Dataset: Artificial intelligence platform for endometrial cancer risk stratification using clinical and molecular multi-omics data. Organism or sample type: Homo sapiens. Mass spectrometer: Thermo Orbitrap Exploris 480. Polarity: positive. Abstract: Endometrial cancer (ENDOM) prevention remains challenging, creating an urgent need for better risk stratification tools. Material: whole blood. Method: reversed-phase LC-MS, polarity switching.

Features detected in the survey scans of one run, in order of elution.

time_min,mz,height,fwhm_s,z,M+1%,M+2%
9.66,738.543,4.7e5,6,-,-,-
9.66,636.542,4.5e5,4,-,-,-
9.66,88.115,4.2e5,5,-,-,-
9.68,776.558,4.2e6,6,1,52,15
9.68,583.323,9.8e5,5,-,-,-
9.68,727.546,7.7e5,5,-,-,-
9.68,840.573,7.5e5,18,1,60,-
9.68,143.154,7.0e5,80,-,-,-
9.68,796.546,5.5e5,13,-,-,-
9.68,82.509,4.6e5,10,-,-,-
9.68,567.460,4.2e5,5,-,-,-
9.69,341.305,3.6e6,11,-,-,-
9.69,299.258,2.6e6,11,-,-,-
9.69,253.253,1.7e6,9,-,-,-
9.69,671.512,1.4e6,4,1,57,-
9.69,130.123,1.3e6,129,-,-,-
9.69,772.547,1.2e6,3,1,38,-
9.69,100.076,7.5e5,52,-,-,-
9.69,717.560,5.8e5,12,-,-,-
9.69,469.404,4.3e5,13,-,-,-
9.70,132.135,3.4e6,9,-,-,-
9.70,76.039,2.5e6,6,-,-,-
9.70,775.565,1.6e6,7,-,-,-
9.70,118.128,1.3e6,81,-,-,-
9.70,132.145,1.2e6,10,-,-,-
9.70,529.424,8.9e5,9,1,47,-
9.70,264.241,8.0e5,11,-,-,-
9.70,510.451,6.5e5,5,-,-,-
9.70,116.112,6.3e5,16,-,-,-
9.71,281.248,4.2e6,11,1,21,-
9.71,655.562,3.5e6,10,1,42,-
9.71,757.557,1.4e6,7,-,-,-
9.71,818.602,8.7e5,9,-,-,-
9.71,546.451,8.0e5,4,-,-,-
9.71,614.534,4.6e5,4,-,-,-
9.72,564.438,5.3e6,6,1,36,9
9.72,619.490,2.9e6,11,1,37,9
9.72,90.067,2.0e6,9,-,-,-
9.72,90.179,1.0e6,9,-,-,-
9.72,555.472,9.5e5,5,-,-,-
9.72,868.652,6.6e5,7,1,57,-
9.72,254.256,4.7e5,7,-,-,-
9.73,832.581,1.4e6,11,1,45,-
9.73,342.308,1.1e6,9,-,-,-
9.73,317.268,5.7e5,9,-,-,-
9.74,774.562,3.5e6,7,-,-,-
9.74,263.237,3.0e6,11,-,-,-
9.74,756.552,2.3e6,6,-,-,-
9.74,245.227,1.5e6,10,1,23,-
9.74,602.522,1.2e6,9,-,-,-
9.74,819.605,5.4e5,11,-,-,-
9.74,572.467,4.6e5,4,-,-,-
9.74,173.165,4.5e5,30,-,-,-
9.75,826.595,2.3e6,8,1,51,-
9.75,538.422,2.2e6,7,1,31,-
9.75,813.609,1.8e6,10,-,-,-
9.75,495.488,1.5e6,3,1,24,-
9.75,852.609,8.6e5,7,1,72,-
9.75,536.467,5.4e5,4,-,-,-
9.75,635.463,5.3e5,7,-,-,-
9.76,156.138,1.2e6,50,-,-,-
9.79,601.518,2.8e6,7,-,-,-
9.79,651.534,2.2e6,7,1,45,-
9.79,798.562,2.2e6,7,1,45,-
9.79,776.231,2.0e6,3,-,-,-
9.79,778.231,1.2e6,3,-,-,-
9.79,610.503,4.4e5,4,-,-,-
9.80,590.454,3.3e6,6,1,53,16
9.80,551.466,1.2e6,13,1,45,-
9.80,597.508,8.4e5,16,1,45,-
9.80,824.577,7.9e5,11,-,-,-
9.80,300.261,7.0e5,11,-,-,-
9.80,543.476,5.9e5,17,-,-,-
9.80,355.070,5.7e5,3,-,-,-
9.80,515.445,4.8e5,19,-,-,-
9.80,629.549,4.5e5,6,-,-,-
9.81,561.487,5.1e6,16,1,41,8
9.81,533.456,2.6e6,9,1,46,-
9.81,102.123,2.2e6,5,-,-,-
9.81,603.534,1.9e6,11,1,50,-
9.81,800.577,1.4e6,13,1,41,-
9.81,525.450,1.2e6,3,-,-,-
9.81,221.154,9.6e5,3,-,-,-
9.81,635.536,8.5e5,15,-,-,-
9.81,275.269,6.5e5,5,-,-,-
9.81,114.066,5.3e5,9,-,-,-
9.81,482.405,4.8e5,23,-,-,-
9.81,546.490,4.4e5,17,-,-,-
9.82,321.315,3.4e6,3,1,24,-
9.82,744.551,2.5e6,6,1,51,-
9.82,277.285,1.6e6,5,-,-,-
9.82,878.569,8.8e5,3,-,-,-
9.82,445.367,8.7e5,3,-,-,-
9.82,482.362,7.1e5,3,-,-,-
9.82,489.430,5.9e5,3,-,-,-
9.82,545.492,5.8e5,12,-,-,-
9.82,221.222,5.5e5,4,-,-,-
9.82,289.285,5.4e5,12,-,-,-
9.82,419.388,5.2e5,9,-,-,-
9.82,282.279,5.1e5,10,-,-,-
9.82,517.460,4.5e5,7,-,-,-
9.83,579.498,4.1e6,16,1,47,-
9.83,752.558,2.2e6,6,1,62,-
9.83,813.681,1.1e6,17,1,66,-
9.83,303.305,7.3e5,3,-,-,-
9.83,611.539,7.2e5,4,-,-,-
9.83,705.588,6.4e5,10,-,-,-
9.84,828.553,2.1e6,4,1,48,-
9.84,718.537,1.5e6,5,1,45,-
9.84,520.508,8.7e5,5,-,-,-
9.84,802.537,4.7e5,15,-,-,-
9.84,136.087,4.4e5,20,-,-,-
9.85,894.600,1.4e6,4,1,78,-
9.85,577.518,1.4e6,5,1,41,-
9.85,131.118,1.2e6,83,-,-,-
9.85,606.449,1.0e6,6,-,-,-
9.85,312.326,6.1e5,11,-,-,-
9.86,76.039,2.4e6,9,-,-,-
9.86,811.667,1.6e6,14,1,42,-
9.86,85.623,8.2e5,9,-,-,-
9.86,85.735,4.3e5,8,-,-,-
9.86,435.382,4.1e5,7,-,-,-
9.87,718.574,1.9e6,11,-,-,-
9.90,580.433,9.9e5,6,1,34,-
9.90,567.461,7.2e5,9,-,-,-
9.91,796.620,4.3e6,10,-,-,-
9.91,789.611,2.6e6,18,-,-,-
9.91,684.203,1.2e6,5,-,-,-
9.91,719.577,9.3e5,10,-,-,-
9.91,266.244,6.2e5,7,-,-,-
9.91,116.111,5.2e5,28,-,-,-
9.91,690.581,4.6e5,5,-,-,-
9.92,264.273,1.2e6,4,-,-,-
9.92,251.201,1.1e6,5,-,-,-
9.92,215.175,8.8e5,58,-,-,-
9.92,685.202,8.8e5,5,1,70,-
9.92,82.733,5.4e5,8,-,-,-
9.93,157.170,2.1e6,50,-,-,-
9.93,102.123,1.9e6,2,-,-,-
9.93,752.522,1.6e6,5,1,60,-
9.93,236.242,8.2e5,5,-,-,-
9.93,612.519,4.8e5,14,-,-,-
9.93,117.147,4.5e5,7,-,-,-
9.94,84.510,5.1e6,7,-,-,-
9.94,84.621,2.6e6,7,-,-,-
9.94,797.624,2.3e6,10,1,25,-
9.94,372.293,9.3e5,7,-,-,-
9.94,427.357,8.6e5,4,-,-,-
9.94,891.714,6.2e5,7,-,-,-
9.94,94.953,5.2e5,3,-,-,-
9.94,132.146,5.2e5,7,-,-,-
9.95,102.124,2.1e6,7,-,-,-
9.95,818.639,2.0e6,5,1,45,-
9.95,469.368,9.0e5,7,-,-,-
9.95,877.697,7.6e5,6,1,60,-
9.95,84.733,6.6e5,7,-,-,-
9.96,1019.777,6.5e5,5,-,-,-
9.96,600.468,5.5e5,28,-,-,-
9.96,776.575,5.1e5,8,-,-,-
9.97,734.569,5.7e6,12,1,51,12
9.97,870.600,1.9e6,4,1,64,-
9.97,421.401,1.2e6,6,-,-,-
9.97,778.574,9.6e5,5,1,66,-
9.97,798.538,8.7e5,6,-,-,-
9.97,838.627,6.3e5,12,-,-,-
9.98,132.145,1.4e6,16,-,-,-
9.98,88.116,5.0e5,6,-,-,-
9.99,445.367,2.2e6,4,1,35,-
9.99,822.563,1.1e6,4,1,54,70
10.01,121.101,3.7e6,3,-,-,-
10.01,485.431,3.6e6,4,1,23,-
10.01,81.070,2.2e6,3,-,-,-
10.01,392.388,2.2e6,3,1,27,-
10.01,102.123,2.1e6,3,-,-,-
10.01,95.086,1.5e6,3,-,-,-
10.01,647.512,9.1e5,5,1,53,-
10.01,97.065,8.9e5,3,-,-,-
10.01,93.070,8.6e5,3,-,-,-
10.01,83.049,8.3e5,3,-,-,-
10.01,91.054,5.3e5,4,-,-,-
10.02,117.110,6.0e6,23,1,8,-
10.02,245.175,5.0e6,3,1,14,-
10.02,185.117,4.6e6,3,-,-,-
10.02,103.125,1.7e6,24,-,-,-
10.02,463.448,1.4e6,5,1,29,-
10.02,357.300,1.4e6,3,-,-,-
10.02,287.222,1.3e6,4,-,-,-
10.02,167.107,7.6e5,3,-,-,-
10.02,157.122,5.8e5,3,-,-,-
10.02,297.243,4.9e5,7,-,-,-
10.03,673.527,5.8e6,5,1,39,10
10.03,556.441,4.9e5,14,-,-,-
10.03,134.100,4.2e5,46,-,-,-
10.04,565.566,2.8e6,7,1,51,-
10.04,87.401,2.5e6,19,-,-,-
10.04,87.512,1.3e6,19,-,-,-
10.04,89.395,6.1e5,13,-,-,-
10.04,790.614,5.0e5,7,-,-,-
10.06,623.619,6.9e5,6,1,61,-
10.07,752.558,4.6e6,6,1,58,-
10.07,92.286,9.4e5,3,-,-,-
10.07,611.539,6.1e5,6,1,55,-
10.07,120.129,4.9e5,40,-,-,-
10.07,92.397,4.3e5,6,-,-,-
10.07,361.273,4.2e5,4,-,-,-
10.08,407.385,3.5e6,5,1,27,-
10.08,89.116,3.4e6,5,-,-,-
10.08,431.352,2.4e6,3,1,31,-
10.08,856.584,2.2e6,11,1,63,24
10.08,532.472,7.6e5,3,-,-,-
10.08,802.594,7.4e5,6,1,46,-
10.08,699.543,6.8e5,9,1,64,-
10.08,903.715,5.6e5,13,-,-,-
10.08,595.493,5.0e5,13,-,-,-
10.08,658.510,4.9e5,52,-,-,-
10.09,844.653,1.1e6,15,1,59,-
10.09,728.521,8.4e5,9,-,-,-
10.09,846.600,7.3e5,7,-,-,-
10.11,766.537,9.6e5,6,-,-,-
10.12,822.636,1.0e6,15,-,-,-
10.12,593.597,7.5e5,7,1,46,-
10.12,576.500,6.4e5,3,-,-,-
10.12,579.498,5.6e5,7,-,-,-
10.12,187.144,5.0e5,28,-,-,-
10.13,158.173,4.5e5,4,-,-,-
10.14,569.363,1.9e6,3,1,38,-
10.14,632.528,1.4e6,3,1,53,-
10.14,553.390,1.4e6,3,-,-,-
10.14,618.513,1.0e6,4,-,-,-
10.14,345.209,6.7e5,3,-,-,-
10.14,648.522,6.0e5,3,-,-,-
10.15,798.566,2.0e6,5,1,43,24
10.15,651.534,1.2e6,9,1,51,-
10.15,823.639,5.8e5,21,-,-,-
10.15,904.591,4.2e5,4,-,-,-
10.16,813.619,3.8e6,10,-,-,-
10.16,945.617,4.4e5,7,-,-,-
10.17,836.543,1.7e6,10,1,48,-
10.17,725.559,8.6e5,9,-,-,-
10.17,882.599,4.5e5,4,-,-,-
10.18,887.564,7.8e5,7,1,53,-
10.18,341.305,4.6e5,8,-,-,-
10.19,83.838,5.2e5,5,-,-,-
10.19,786.551,4.2e5,5,-,-,-
10.20,89.116,4.7e6,21,-,-,-
10.20,818.568,8.8e5,6,1,52,-
10.22,844.523,1.4e6,4,1,40,-
10.22,122.096,5.4e5,26,-,-,-
10.22,482.404,4.5e5,23,-,-,-
10.23,828.551,1.4e6,5,-,-,-
10.23,88.115,4.2e5,7,-,-,-
10.24,89.619,3.6e6,7,-,-,-
10.24,89.731,1.8e6,7,-,-,-
10.24,864.621,1.6e6,7,-,-,-
10.24,165.091,6.4e5,4,-,-,-
10.24,937.699,4.6e5,5,-,-,-
10.25,132.144,1.2e6,18,-,-,-
10.25,772.546,6.7e5,7,-,-,-
10.25,89.842,5.4e5,5,-,-,-
10.25,556.441,4.5e5,7,-,-,-
10.25,661.527,4.4e5,3,-,-,-
10.25,926.267,4.2e5,3,-,-,-
10.26,445.367,5.9e6,4,1,47,6
10.26,102.132,2.3e6,3,-,-,-
10.26,477.463,1.7e6,5,1,27,-
10.26,132.131,1.0e6,5,-,-,-
10.26,307.299,5.8e5,4,-,-,-
10.27,172.170,5.2e5,16,-,-,-
10.28,774.563,2.7e6,5,1,61,25
10.28,132.146,7.5e5,8,-,-,-
10.28,728.558,7.5e5,9,-,-,-
10.29,86.729,3.3e6,5,-,-,-
10.29,86.840,1.5e6,5,-,-,-
10.29,838.603,1.4e6,4,1,42,-
10.29,577.519,7.5e5,5,1,52,-
10.29,88.116,4.9e5,20,-,-,-
10.29,742.537,4.5e5,6,-,-,-
10.29,717.554,4.3e5,5,-,-,-
10.30,702.542,2.6e6,5,1,41,-
10.30,802.535,1.2e6,5,1,51,-
10.30,897.668,7.4e5,9,-,-,-
10.30,687.543,4.4e5,8,-,-,-
10.31,102.122,2.0e6,7,-,-,-
10.31,818.509,1.1e6,5,1,59,-
10.31,592.469,9.3e5,7,-,-,-
10.31,790.570,7.1e5,9,-,-,-
10.31,455.409,5.0e5,3,-,-,-
10.31,339.289,4.5e5,5,-,-,-
10.33,603.534,1.5e6,4,1,60,-
10.33,858.600,1.4e6,5,1,50,-
10.33,740.522,6.4e5,3,-,-,-
10.33,678.507,4.3e5,3,-,-,-
10.34,103.125,1.7e6,11,-,-,-
10.34,704.521,1.1e6,3,1,39,-
10.34,282.279,4.6e5,5,-,-,-
10.35,537.535,1.9e6,5,1,36,-
10.35,84.062,1.5e6,5,-,-,-
10.35,623.503,9.8e5,3,-,-,-
10.35,84.173,8.1e5,3,-,-,-
10.35,816.589,7.2e5,3,1,68,-
10.35,81.171,6.1e5,3,-,-,-
10.36,764.521,1.5e6,4,1,50,-
10.36,835.594,7.6e5,5,-,-,-
10.36,778.535,6.3e5,4,-,-,-
10.36,638.656,5.2e5,5,-,-,-
10.36,795.570,4.5e5,7,-,-,-
10.37,873.669,1.4e6,7,1,55,-
10.37,820.524,1.3e6,7,-,-,-
10.37,841.624,9.7e5,4,-,-,-
10.37,92.510,5.8e5,8,-,-,-
10.37,861.668,5.6e5,3,-,-,-
10.37,522.597,5.4e5,13,-,-,-
10.37,847.652,5.1e5,3,1,78,-
10.38,899.684,5.4e6,5,1,53,16
10.38,913.699,3.2e6,5,1,64,20
10.38,887.683,8.1e5,8,1,69,-
10.39,844.525,3.1e6,9,1,45,-
10.39,768.553,2.4e6,9,1,53,-
10.39,828.551,2.1e6,10,-,-,-
10.39,949.701,8.3e5,5,1,59,-
10.40,963.715,7.9e5,4,-,-,-
10.40,951.713,7.7e5,5,1,62,-
10.40,911.683,5.1e5,9,-,-,-
10.41,909.667,6.3e5,6,-,-,-
10.41,102.632,4.4e5,4,-,-,-
10.42,89.731,3.4e6,10,-,-,-
10.44,864.622,2.7e6,11,1,57,-
10.44,829.554,1.3e6,9,-,-,-
10.44,536.165,1.2e6,5,-,-,-
10.45,102.123,2.5e6,20,-,-,-
10.48,102.134,1.3e6,3,-,-,-
10.48,796.621,1.2e6,9,1,64,-
10.48,185.077,4.5e5,11,-,-,-
10.49,675.543,4.0e6,6,1,49,9
10.49,744.590,2.1e6,8,1,49,-
10.49,812.542,8.5e5,5,-,-,-
10.49,813.619,5.7e5,5,-,-,-
10.49,774.599,5.2e5,9,-,-,-
10.49,116.112,4.6e5,7,-,-,-
10.50,445.367,6.1e6,7,1,32,-
10.50,794.568,9.0e5,8,1,55,-
10.50,77.951,7.5e5,6,-,-,-
10.51,764.559,1.2e6,6,1,41,-
10.51,629.549,7.8e5,5,-,-,-
10.53,703.566,2.3e6,6,1,17,-
10.53,627.534,9.3e5,6,-,-,-
10.53,766.535,5.3e5,5,-,-,-
10.53,625.519,5.0e5,3,-,-,-
10.53,778.536,4.1e5,4,-,-,-
10.54,820.584,1.6e6,14,-,-,-
10.54,75.063,1.5e6,11,-,-,-
10.54,727.574,1.3e6,6,1,42,-
10.55,102.133,2.0e6,17,-,-,-
10.55,748.527,1.1e6,3,-,-,-
10.55,774.542,8.5e5,3,-,-,-
10.55,599.503,6.4e5,3,-,-,-
10.56,834.599,4.5e6,7,1,47,14
10.56,792.589,2.6e6,13,1,49,-
10.56,740.559,7.2e5,4,1,49,-
10.57,89.843,2.8e6,7,-,-,-
10.57,89.955,1.6e6,5,-,-,-
10.57,771.571,1.1e6,5,-,-,-
10.57,846.539,9.5e5,5,1,64,-
10.57,817.592,6.4e5,11,-,-,-
10.57,379.354,5.0e5,3,-,-,-
10.58,925.699,3.5e6,5,1,58,-
10.58,130.159,1.7e6,22,-,-,-
10.59,939.713,2.8e6,5,1,58,-
10.60,744.553,3.9e6,12,1,54,-
10.60,102.123,3.1e6,9,-,-,-
10.60,144.175,1.9e6,36,-,-,-
10.60,885.670,8.3e5,5,1,39,-
10.60,99.965,6.8e5,5,-,-,-
10.60,818.602,6.2e5,5,-,-,-
10.61,157.170,2.2e6,17,-,-,-
10.61,87.176,1.5e6,11,-,-,-
10.62,820.525,3.5e6,7,1,61,20
10.62,134.145,8.5e5,17,-,-,-
10.62,784.624,6.3e5,9,-,-,-
10.63,87.064,5.3e6,11,-,-,-
10.63,118.128,1.1e6,19,-,-,-
10.63,195.644,5.6e5,9,-,-,-
10.65,103.125,2.8e6,8,-,-,-
10.65,132.145,1.3e6,15,-,-,-
10.65,115.123,1.1e6,13,-,-,-
10.65,816.589,1.1e6,12,-,-,-
10.65,91.095,9.1e5,14,-,-,-
10.65,746.561,8.9e5,13,-,-,-
10.65,145.097,4.7e5,5,-,-,-
10.66,116.143,4.7e6,20,-,-,-
10.66,120.129,7.9e5,14,-,-,-
10.67,102.122,3.3e6,3,-,-,-
10.67,790.574,2.6e6,10,-,-,-
10.69,101.107,2.5e6,17,-,-,-
10.69,131.154,1.1e6,15,-,-,-
10.69,160.170,6.7e5,30,-,-,-
10.70,118.118,3.4e6,8,-,-,-
10.70,132.133,3.2e6,7,-,-,-
10.70,766.574,2.1e6,9,1,45,-
10.70,98.097,2.0e6,10,-,-,-
